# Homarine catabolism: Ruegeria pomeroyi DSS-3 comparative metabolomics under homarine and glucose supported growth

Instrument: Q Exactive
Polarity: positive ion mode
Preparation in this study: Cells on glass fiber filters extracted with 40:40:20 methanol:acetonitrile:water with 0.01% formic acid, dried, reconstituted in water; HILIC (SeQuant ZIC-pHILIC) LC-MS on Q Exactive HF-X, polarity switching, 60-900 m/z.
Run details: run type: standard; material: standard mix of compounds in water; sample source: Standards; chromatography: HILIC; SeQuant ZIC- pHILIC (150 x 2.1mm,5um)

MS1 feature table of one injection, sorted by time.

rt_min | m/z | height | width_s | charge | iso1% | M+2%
16.27 | 107.0607 | 1.9e4 | 17 | - | - | -
16.29 | 165.0638 | 4.8e4 | 8 | - | - | -
16.29 | 120.0559 | 2.6e4 | 14 | - | - | -
16.31 | 112.0621 | 6.9e4 | 13 | - | - | -
16.31 | 212.0740 | 4.3e4 | 22 | - | - | -
16.31 | 128.1072 | 2.3e4 | 45 | - | - | -
16.31 | 439.9945 | 1.8e4 | 95 | - | - | -
16.32 | 96.0561 | 3.7e4 | 14 | - | - | -
16.32 | 121.9733 | 2.3e4 | 45 | - | - | -
16.32 | 359.1385 | 2.3e4 | 23 | - | - | -
16.32 | 164.0336 | 2.0e4 | 26 | - | - | -
16.32 | 225.9842 | 1.9e4 | 42 | - | - | -
16.35 | 496.9172 | 2.2e4 | 100 | - | - | -
16.35 | 167.1067 | 2.0e4 | 123 | - | - | -
16.37 | 258.1271 | 2.1e4 | 31 | - | - | -
16.38 | 95.0496 | 4.7e4 | 4 | - | - | -
16.38 | 66.0346 | 1.9e4 | 16 | - | - | -
16.40 | 117.0661 | 1.2e5 | 5 | - | - | -
16.40 | 102.0667 | 9.2e4 | 4 | - | - | -
16.40 | 103.0870 | 8.9e4 | 4 | - | - | -
16.40 | 91.0507 | 8.5e4 | 5 | - | - | -
16.40 | 89.0715 | 8.2e4 | 5 | - | - | -
16.40 | 85.0766 | 8.1e4 | 7 | - | - | -
16.40 | 114.5586 | 7.6e4 | 102 | - | - | -
16.40 | 111.0920 | 7.3e4 | 4 | - | - | -
16.40 | 100.0874 | 6.2e4 | 4 | - | - | -
16.40 | 115.0869 | 5.9e4 | 5 | - | - | -
16.40 | 117.1025 | 5.2e4 | 6 | - | - | -
16.40 | 131.0816 | 4.9e4 | 9 | - | - | -
16.40 | 99.0921 | 4.0e4 | 9 | - | - | -
16.40 | 100.0510 | 4.0e4 | 6 | - | - | -
16.40 | 128.0820 | 3.8e4 | 10 | - | - | -
16.40 | 129.1023 | 3.0e4 | 6 | - | - | -
16.40 | 145.0972 | 2.6e4 | 10 | - | - | -
16.40 | 210.0583 | 2.6e4 | 20 | - | - | -
16.40 | 108.0565 | 2.4e4 | 38 | - | - | -
16.40 | 113.0461 | 2.3e4 | 14 | - | - | -
16.40 | 106.0529 | 2.2e4 | 7 | - | - | -
16.40 | 150.1026 | 2.2e4 | 23 | - | - | -
16.40 | 139.0866 | 1.9e4 | 9 | - | - | -
16.41 | 140.0213 | 7.6e4 | 146 | - | - | -
16.41 | 184.0292 | 2.0e4 | 119 | - | - | -
16.41 | 208.0394 | 1.8e4 | 50 | - | - | -
16.43 | 101.9847 | 1.9e4 | 67 | - | - | -
16.46 | 94.5459 | 5.5e4 | 18 | - | - | -
16.51 | 95.0496 | 3.8e4 | 11 | - | - | -
16.52 | 186.9441 | 8.5e4 | 459 | 1 | 17 | -
16.54 | 236.0730 | 2.0e4 | 53 | - | - | -
16.55 | 167.0615 | 1.8e4 | 50 | - | - | -
16.57 | 267.9764 | 4.7e4 | 132 | - | - | -
16.57 | 211.1693 | 2.0e4 | 75 | - | - | -
16.59 | 151.0968 | 2.2e4 | 57 | - | - | -
16.59 | 165.0510 | 2.0e4 | 63 | - | - | -
16.60 | 164.0335 | 1.9e4 | 10 | - | - | -
16.62 | 523.8949 | 2.0e4 | 16 | - | - | -
16.63 | 94.5473 | 4.1e4 | 16 | - | - | -
16.63 | 95.0495 | 3.2e4 | 5 | - | - | -
16.63 | 82.5377 | 1.8e4 | 19 | - | - | -
16.65 | 102.0918 | 9.2e4 | 192 | - | - | -
16.65 | 137.1155 | 2.0e4 | 16 | - | - | -
16.65 | 93.0408 | 1.9e4 | 46 | - | - | -
16.65 | 298.9469 | 1.9e4 | 66 | - | - | -
16.70 | 95.0495 | 3.2e4 | 4 | - | - | -
16.70 | 217.0887 | 1.9e4 | 32 | - | - | -
16.71 | 418.9517 | 1.9e4 | 52 | - | - | -
16.71 | 111.0808 | 1.8e4 | 19 | - | - | -
16.74 | 223.0209 | 4.3e4 | 52 | - | - | -
16.74 | 268.1040 | 1.8e4 | 50 | - | - | -
16.76 | 66.0346 | 1.8e4 | 32 | - | - | -
16.79 | 98.9951 | 2.1e4 | 57 | - | - | -
16.79 | 212.1436 | 1.8e4 | 18 | - | - | -
16.80 | 87.0559 | 1.6e5 | 4 | - | - | -
16.80 | 85.0766 | 1.5e5 | 4 | - | - | -
16.80 | 89.0715 | 1.5e5 | 4 | - | - | -
16.80 | 91.0507 | 1.3e5 | 4 | - | - | -
16.80 | 111.0920 | 1.2e5 | 4 | - | - | -
16.80 | 99.0557 | 1.2e5 | 4 | - | - | -
16.80 | 89.0351 | 1.1e5 | 8 | - | - | -
16.80 | 140.0818 | 1.1e5 | 4 | - | - | -
16.80 | 112.0872 | 1.0e5 | 7 | - | - | -
16.80 | 76.0763 | 9.6e4 | 4 | - | - | -
16.80 | 115.0868 | 9.5e4 | 4 | - | - | -
16.80 | 117.1025 | 9.4e4 | 5 | - | - | -
16.80 | 114.0664 | 8.8e4 | 4 | - | - | -
16.80 | 128.0819 | 8.7e4 | 5 | - | - | -
16.80 | 100.0874 | 8.6e4 | 5 | - | - | -
16.80 | 176.1394 | 7.9e4 | 186 | - | - | -
16.80 | 100.0510 | 7.6e4 | 5 | - | - | -
16.80 | 162.0087 | 7.4e4 | 5 | - | - | -
16.80 | 99.0921 | 6.7e4 | 4 | - | - | -
16.80 | 143.0815 | 6.5e4 | 7 | - | - | -
16.80 | 156.0768 | 6.4e4 | 5 | - | - | -
16.80 | 146.1175 | 6.4e4 | 5 | - | - | -
16.80 | 132.0768 | 5.9e4 | 7 | - | - | -
16.80 | 127.0867 | 5.9e4 | 4 | - | - | -
16.80 | 94.5460 | 5.9e4 | 21 | - | - | -
16.80 | 125.0823 | 5.8e4 | 31 | - | - | -
16.80 | 129.0660 | 5.7e4 | 6 | - | - | -
16.80 | 154.0976 | 5.2e4 | 6 | - | - | -
16.80 | 145.0972 | 5.1e4 | 8 | - | - | -
